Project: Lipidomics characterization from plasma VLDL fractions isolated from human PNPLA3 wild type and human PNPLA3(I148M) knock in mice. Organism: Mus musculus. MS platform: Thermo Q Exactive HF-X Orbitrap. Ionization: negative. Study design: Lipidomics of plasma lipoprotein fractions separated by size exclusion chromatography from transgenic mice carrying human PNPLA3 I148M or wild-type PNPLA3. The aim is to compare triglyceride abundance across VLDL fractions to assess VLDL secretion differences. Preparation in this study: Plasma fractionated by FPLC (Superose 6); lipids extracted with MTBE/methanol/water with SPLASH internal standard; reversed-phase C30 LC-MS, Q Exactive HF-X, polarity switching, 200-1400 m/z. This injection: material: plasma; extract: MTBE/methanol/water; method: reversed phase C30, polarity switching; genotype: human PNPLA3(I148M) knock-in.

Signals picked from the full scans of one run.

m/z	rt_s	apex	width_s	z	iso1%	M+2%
557.8342	1392	1.7e5	9	-	-	-
294.1796	1392	1.3e5	45	-	-	-
679.6623	1392	1.1e5	17	-	-	-
506.8722	1392	9.5e4	37	-	-	-
394.9765	1392	8.5e4	12	-	-	-
498.7857	1393	2.1e5	7	-	-	-
346.8723	1393	1.5e5	12	-	-	-
352.8543	1393	1.3e5	10	-	-	-
454.4355	1393	1.0e5	15	-	-	-
524.5133	1393	6.8e4	8	-	-	-
315.1035	1394	1.1e5	8	-	-	-
264.0949	1394	8.2e4	11	-	-	-
249.1177	1394	1.0e5	12	-	-	-
613.5658	1394	8.1e4	8	-	-	-
317.9658	1394	8.1e4	5	-	-	-
504.8786	1394	7.9e4	10	-	-	-
863.8438	1395	1.5e5	35	1	68	-
557.5035	1395	1.1e5	11	-	-	-
248.8264	1395	1.0e5	6	-	-	-
494.8535	1395	9.7e4	13	-	-	-
213.0992	1395	9.0e4	21	-	-	-
510.8823	1395	8.1e4	15	-	-	-
568.8916	1395	8.0e4	10	-	-	-
510.4977	1395	7.9e4	13	-	-	-
626.5814	1395	6.8e4	8	-	-	-
248.7308	1396	1.9e5	23	-	-	-
798.6072	1396	1.4e5	58	-	-	-
371.9015	1396	1.2e5	25	-	-	-
314.1091	1396	9.7e4	19	-	-	-
439.8892	1396	8.5e4	20	-	-	-
623.5995	1396	7.6e4	7	-	-	-
375.1648	1396	6.5e4	5	-	-	-
224.9734	1397	1.8e5	17	-	-	-
269.1401	1397	1.3e5	16	-	-	-
333.9387	1397	1.1e5	10	-	-	-
307.1095	1397	7.7e4	8	-	-	-
724.6904	1398	1.9e5	105	-	-	-
244.1068	1398	1.0e5	5	-	-	-
334.9978	1398	9.9e4	5	-	-	-
588.8356	1399	9.6e4	9	-	-	-
621.6201	1399	9.6e4	6	-	-	-
467.9484	1399	9.4e4	29	-	-	-
200.9191	1399	8.2e4	38	-	-	-
202.9179	1399	6.6e4	11	-	-	-
567.5369	1400	1.2e5	53	-	-	-
503.9070	1400	8.3e4	5	-	-	-
578.8696	1400	7.3e4	8	-	-	-
201.1130	1401	7.9e4	19	-	-	-
300.0816	1401	1.3e5	54	-	-	-
208.0492	1401	7.8e4	7	-	-	-
713.6213	1403	1.5e5	94	-	-	-
514.9217	1403	1.2e5	116	-	-	-
247.7946	1403	1.0e5	26	-	-	-
237.0878	1403	9.1e4	5	-	-	-
891.8749	1404	1.4e5	91	-	-	-
317.9658	1404	1.0e5	15	-	-	-
494.9708	1404	9.0e4	10	-	-	-
250.1608	1404	8.0e4	5	-	-	-
204.9700	1404	6.9e4	5	-	-	-
257.1257	1405	1.4e5	13	-	-	-
556.8715	1405	9.8e4	11	-	-	-
498.7851	1406	1.0e5	19	-	-	-
544.9672	1406	1.0e5	14	-	-	-
691.6985	1406	9.5e4	7	-	-	-
249.2192	1406	9.1e4	9	-	-	-
504.8781	1406	7.8e4	11	-	-	-
460.8921	1406	7.7e4	9	-	-	-
522.9107	1407	9.4e4	9	-	-	-
705.7143	1407	9.4e4	19	-	-	-
385.1477	1407	8.7e4	14	-	-	-
331.1128	1407	6.6e4	5	-	-	-
466.9447	1408	1.2e5	14	-	-	-
247.0940	1408	1.1e5	47	-	-	-
358.0866	1408	1.1e5	38	-	-	-
572.8879	1408	9.2e4	30	-	-	-
264.9345	1408	1.1e5	39	-	-	-
595.5686	1408	8.1e4	9	-	-	-
598.5490	1409	1.0e5	23	-	-	-
385.1348	1409	9.9e4	21	-	-	-
346.8723	1409	9.2e4	9	-	-	-
323.0362	1409	9.0e4	10	-	-	-
304.1268	1409	8.8e4	12	-	-	-
748.6212	1409	8.4e4	12	-	-	-
663.6673	1409	7.8e4	6	-	-	-
454.4362	1409	7.4e4	6	-	-	-
653.6088	1410	1.3e5	38	-	-	-
276.1039	1410	9.9e4	12	-	-	-
613.5673	1410	9.8e4	5	-	-	-
255.1099	1410	9.1e4	22	-	-	-
231.0490	1410	8.2e4	9	-	-	-
301.5262	1410	7.9e4	9	-	-	-
649.6513	1410	7.6e4	11	-	-	-
262.1239	1411	1.3e5	6	-	-	-
574.8193	1411	7.9e4	4	-	-	-
677.6836	1411	7.7e4	9	-	-	-
626.5818	1411	7.7e4	7	-	-	-
484.4465	1411	7.2e4	6	-	-	-
224.9709	1412	1.5e5	10	-	-	-
607.6050	1412	9.4e4	9	-	-	-
375.1642	1412	8.3e4	24	-	-	-
